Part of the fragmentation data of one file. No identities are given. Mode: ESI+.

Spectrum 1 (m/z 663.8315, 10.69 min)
strong (>30%): 128.9512 446.8366 522.5090 552.7803 663.8223
medium (5-30%): 187.1167 504.5057 542.0746 645.4828

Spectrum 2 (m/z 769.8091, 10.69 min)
strong (>30%): 128.9450 527.0635 585.8929 658.7729 769.8029

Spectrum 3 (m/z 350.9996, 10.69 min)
strong (>30%): 128.9549
medium (5-30%): 72.0792 125.0881

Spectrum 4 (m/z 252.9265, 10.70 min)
strong (>30%): 128.9518
medium (5-30%): 97.0270 104.1072 124.0892 130.9554 157.0741 207.0895 235.1466

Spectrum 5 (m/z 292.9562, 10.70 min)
strong (>30%): 128.9531
weak (<5%): 146.9221

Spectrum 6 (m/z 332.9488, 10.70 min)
strong (>30%): 128.9529
weak (<5%): 60.0666 100.9902 131.8908 224.0628

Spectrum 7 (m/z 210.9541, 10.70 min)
strong (>30%): 128.9528
medium (5-30%): 84.9639 135.0931
weak (<5%): 79.0518 124.0872 164.1177

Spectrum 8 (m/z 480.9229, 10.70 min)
strong (>30%): 234.9160 316.9161
medium (5-30%): 128.9384 149.0462 223.0621 281.0500 297.0797 435.1248

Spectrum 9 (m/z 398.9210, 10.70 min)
strong (>30%): 128.9518 234.9126
medium (5-30%): 114.0985 138.0938 213.0956 292.8670 380.8551

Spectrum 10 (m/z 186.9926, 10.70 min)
strong (>30%): 104.9922
medium (5-30%): 55.0568 65.0408 76.0175 103.0323 116.0230

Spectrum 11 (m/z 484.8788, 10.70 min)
strong (>30%): 340.8840
medium (5-30%): 113.0298 128.9519 234.9210 340.8581

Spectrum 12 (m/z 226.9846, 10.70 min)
strong (>30%): 62.9804 100.1145
medium (5-30%): 55.0537 84.0796 128.9502
weak (<5%): 96.0719 104.9893 117.0527 163.1119

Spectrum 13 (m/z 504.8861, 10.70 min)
strong (>30%): 340.8749
medium (5-30%): 128.9465 128.9545 238.0738 304.0610 389.1819 464.8602

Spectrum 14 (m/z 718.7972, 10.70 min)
strong (>30%): 144.9368 446.8500 466.8344 486.8506 537.9300 552.9039 572.8106 592.8029 661.2965

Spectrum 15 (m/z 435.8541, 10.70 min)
strong (>30%): 104.1060 128.9473 141.1121 231.1956 347.9082

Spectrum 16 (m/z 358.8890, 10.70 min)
strong (>30%): 128.9534
medium (5-30%): 234.9124

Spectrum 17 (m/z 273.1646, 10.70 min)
strong (>30%): 128.9533
medium (5-30%): 221.0454 225.2192 273.1651

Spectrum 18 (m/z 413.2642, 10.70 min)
strong (>30%): 128.9519
medium (5-30%): 110.0713 174.0194 285.0532 351.1618

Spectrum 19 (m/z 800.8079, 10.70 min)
strong (>30%): 552.8030
weak (<5%): 674.7917

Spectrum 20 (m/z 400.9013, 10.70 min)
strong (>30%): 128.9549
medium (5-30%): 234.9208 274.9114
weak (<5%): 83.0525 222.9997 274.8882 281.0786 385.0102

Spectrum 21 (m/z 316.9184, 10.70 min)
strong (>30%): 128.9535
medium (5-30%): 122.0586 284.0313

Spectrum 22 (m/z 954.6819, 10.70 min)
strong (>30%): 910.6884
medium (5-30%): 788.7614 887.5511 938.7335

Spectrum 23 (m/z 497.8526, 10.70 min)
strong (>30%): 101.0627 203.9947 411.0045

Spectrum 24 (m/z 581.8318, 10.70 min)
strong (>30%): 128.9535
medium (5-30%): 390.1305 552.7867

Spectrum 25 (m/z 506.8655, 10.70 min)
strong (>30%): 128.9465 340.8709 380.8493 380.8712
medium (5-30%): 274.9137 401.0837

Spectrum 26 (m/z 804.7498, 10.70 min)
strong (>30%): 557.8426 698.7604 804.7433
medium (5-30%): 54.9402 341.0307 529.3109 688.3468 772.1209

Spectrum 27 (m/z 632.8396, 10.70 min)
strong (>30%): 446.8367
medium (5-30%): 128.9550

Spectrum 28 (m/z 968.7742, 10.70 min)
strong (>30%): 658.7603
medium (5-30%): 658.8287 660.7672
weak (<5%): 658.7243 718.4919 904.3193

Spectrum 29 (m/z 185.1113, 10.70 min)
strong (>30%): 43.0164 102.9640 150.0917

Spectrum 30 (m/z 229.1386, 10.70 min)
strong (>30%): 123.0554 142.0614 170.0892 212.1790

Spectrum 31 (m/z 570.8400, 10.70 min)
strong (>30%): 446.8429
medium (5-30%): 128.9535 345.9374 381.8740 526.1097

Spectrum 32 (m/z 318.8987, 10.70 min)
strong (>30%): 128.9534

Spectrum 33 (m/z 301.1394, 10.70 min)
strong (>30%): 84.0463 243.0812 255.1464

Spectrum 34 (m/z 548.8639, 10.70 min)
strong (>30%): 380.8657
medium (5-30%): 128.9550 340.8865

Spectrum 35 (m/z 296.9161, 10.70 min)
strong (>30%): 128.9523
weak (<5%): 281.0520

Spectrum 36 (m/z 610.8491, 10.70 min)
strong (>30%): 380.8709
medium (5-30%): 355.0652 356.0677
weak (<5%): 267.0034 281.0505

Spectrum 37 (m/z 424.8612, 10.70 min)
strong (>30%): 128.9487 340.8816
medium (5-30%): 102.0991 274.9072 365.2128

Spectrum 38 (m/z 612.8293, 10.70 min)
strong (>30%): 128.9534 357.0638 380.8876 382.8722 446.8396 486.8458
medium (5-30%): 221.0686 341.8973 396.3947 426.8722 457.6769 485.3026

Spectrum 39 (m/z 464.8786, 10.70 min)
strong (>30%): 340.8838
medium (5-30%): 128.9486 200.0590 234.9058 234.9144 288.0876 333.0664 341.0211 343.0211 383.0531 432.0725

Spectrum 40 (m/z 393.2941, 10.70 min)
strong (>30%): 149.0213 319.1483 348.0880 393.2955
medium (5-30%): 71.0848 142.1185 266.9236 311.1451 375.2014

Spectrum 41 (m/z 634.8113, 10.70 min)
strong (>30%): 552.8016
medium (5-30%): 356.9171 446.8355 448.8303 455.8470 534.9054

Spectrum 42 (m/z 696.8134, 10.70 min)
strong (>30%): 446.8663 448.8463 552.7997
medium (5-30%): 200.1404 552.7932 578.3883 592.7769

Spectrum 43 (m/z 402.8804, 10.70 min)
strong (>30%): 128.9535
medium (5-30%): 111.0802 185.1653 234.9168 323.2055 385.1153

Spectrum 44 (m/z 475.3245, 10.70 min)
strong (>30%): 475.3183
weak (<5%): 128.9456 363.0876

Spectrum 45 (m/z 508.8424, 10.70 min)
strong (>30%): 446.8434
medium (5-30%): 128.9393 404.1212 491.0869

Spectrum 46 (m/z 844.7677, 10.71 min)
strong (>30%): 575.3353 629.3259 658.7710 807.3537

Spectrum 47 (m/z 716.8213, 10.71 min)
strong (>30%): 486.8334
medium (5-30%): 128.9518 499.8439 530.8301

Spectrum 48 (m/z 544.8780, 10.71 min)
strong (>30%): 274.9082 340.8856 356.9250 380.8675
medium (5-30%): 236.9215 307.0181 406.1694 446.8359

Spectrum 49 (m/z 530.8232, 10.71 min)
strong (>30%): 446.8422
medium (5-30%): 128.9533 391.1198 486.8269

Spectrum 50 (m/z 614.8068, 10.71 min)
strong (>30%): 133.0845 415.2526 552.8063
medium (5-30%): 86.0955 128.9455 395.4010 532.8000 613.2575

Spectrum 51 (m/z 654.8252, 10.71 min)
strong (>30%): 486.8270 486.8487
medium (5-30%): 468.9262 586.8865 631.8518

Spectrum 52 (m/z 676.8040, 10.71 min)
strong (>30%): 446.8544 552.8030
medium (5-30%): 428.9585 529.8448

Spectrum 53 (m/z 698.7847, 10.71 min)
strong (>30%): 592.8106 658.7854
medium (5-30%): 128.9486 544.0123 636.8295 654.1923

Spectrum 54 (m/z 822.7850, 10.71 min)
strong (>30%): 592.8074 592.8381 804.7728
medium (5-30%): 573.8865 637.3607 788.1268

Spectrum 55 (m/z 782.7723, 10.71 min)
strong (>30%): 658.7644
medium (5-30%): 615.8344 725.3934

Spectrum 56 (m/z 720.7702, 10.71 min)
strong (>30%): 491.9005 536.8680 658.7718
medium (5-30%): 468.2825 522.9769 613.4974 693.1230

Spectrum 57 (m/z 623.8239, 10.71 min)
strong (>30%): 128.9545 158.0226 221.0927 387.9680 429.0818

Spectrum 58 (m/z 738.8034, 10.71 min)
strong (>30%): 552.7899
medium (5-30%): 551.0566 573.9003

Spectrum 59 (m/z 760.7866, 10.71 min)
strong (>30%): 128.9518 283.0342 429.0602 499.8220 503.1265 592.7769
medium (5-30%): 418.0385 476.9921 552.8030 632.5010 686.2928

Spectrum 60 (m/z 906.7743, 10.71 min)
strong (>30%): 658.7678
medium (5-30%): 221.0873 414.2242 623.9996 667.7702 731.7540 854.0034 862.7611 883.8769

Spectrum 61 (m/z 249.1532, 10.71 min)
strong (>30%): 45.0454 121.0842 221.0686

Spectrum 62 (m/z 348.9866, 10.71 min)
strong (>30%): 123.0570 166.0884 289.1648

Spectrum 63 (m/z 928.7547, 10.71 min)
strong (>30%): 663.8251 698.7659 881.8931
